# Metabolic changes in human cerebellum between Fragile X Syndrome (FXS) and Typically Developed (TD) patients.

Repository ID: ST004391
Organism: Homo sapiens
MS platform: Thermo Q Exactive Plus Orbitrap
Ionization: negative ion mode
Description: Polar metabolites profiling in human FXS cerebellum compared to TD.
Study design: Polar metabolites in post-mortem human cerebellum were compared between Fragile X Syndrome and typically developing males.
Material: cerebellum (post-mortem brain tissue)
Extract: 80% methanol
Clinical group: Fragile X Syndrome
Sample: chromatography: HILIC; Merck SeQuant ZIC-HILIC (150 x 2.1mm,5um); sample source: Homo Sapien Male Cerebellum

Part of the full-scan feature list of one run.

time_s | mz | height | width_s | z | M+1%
355 | 93.016 | 2.1e4 | 13 | - | -
356 | 192.033 | 5.8e4 | 13 | - | -
356 | 138.909 | 5.8e4 | 107 | - | -
356 | 196.903 | 3.7e4 | 89 | - | -
356 | 116.931 | 3.3e4 | 13 | - | -
356 | 249.055 | 2.1e4 | 11 | - | -
358 | 144.029 | 1.2e5 | 13 | - | -
358 | 150.066 | 1.0e5 | 26 | - | -
358 | 187.072 | 7.2e4 | 13 | - | -
358 | 225.089 | 5.3e4 | 4 | - | -
358 | 108.019 | 4.6e4 | 7 | - | -
358 | 173.046 | 4.5e4 | 23 | - | -
358 | 113.034 | 3.1e4 | 20 | - | -
358 | 229.048 | 2.9e4 | 12 | - | -
358 | 214.072 | 2.5e4 | 6 | - | -
358 | 177.033 | 2.1e4 | 9 | - | -
358 | 298.998 | 2.1e4 | 7 | - | -
358 | 74.992 | 2.0e4 | 10 | - | -
359 | 131.035 | 1.3e5 | 6 | - | -
359 | 147.067 | 8.1e4 | 25 | - | -
359 | 189.077 | 8.1e4 | 25 | - | -
359 | 126.019 | 7.2e4 | 13 | - | -
359 | 159.077 | 7.0e4 | 16 | - | -
359 | 173.082 | 5.8e4 | 25 | - | -
359 | 199.072 | 4.0e4 | 12 | - | -
359 | 116.923 | 3.3e4 | 19 | - | -
359 | 228.089 | 2.8e4 | 6 | - | -
359 | 151.050 | 2.8e4 | 9 | - | -
359 | 302.022 | 2.8e4 | 25 | - | -
359 | 74.989 | 2.0e4 | 10 | - | -
359 | 82.960 | 2.0e4 | 7 | - | -
361 | 97.028 | 2.9e4 | 7 | - | -
361 | 172.141 | 2.3e4 | 9 | - | -
362 | 230.841 | 2.4e4 | 37 | - | -
362 | 106.917 | 2.4e4 | 20 | - | -
364 | 216.853 | 9.1e4 | 155 | - | -
364 | 209.968 | 8.0e4 | 10 | - | -
364 | 243.899 | 2.3e4 | 19 | - | -
364 | 201.077 | 2.3e4 | 6 | - | -
364 | 237.091 | 2.2e4 | 7 | - | -
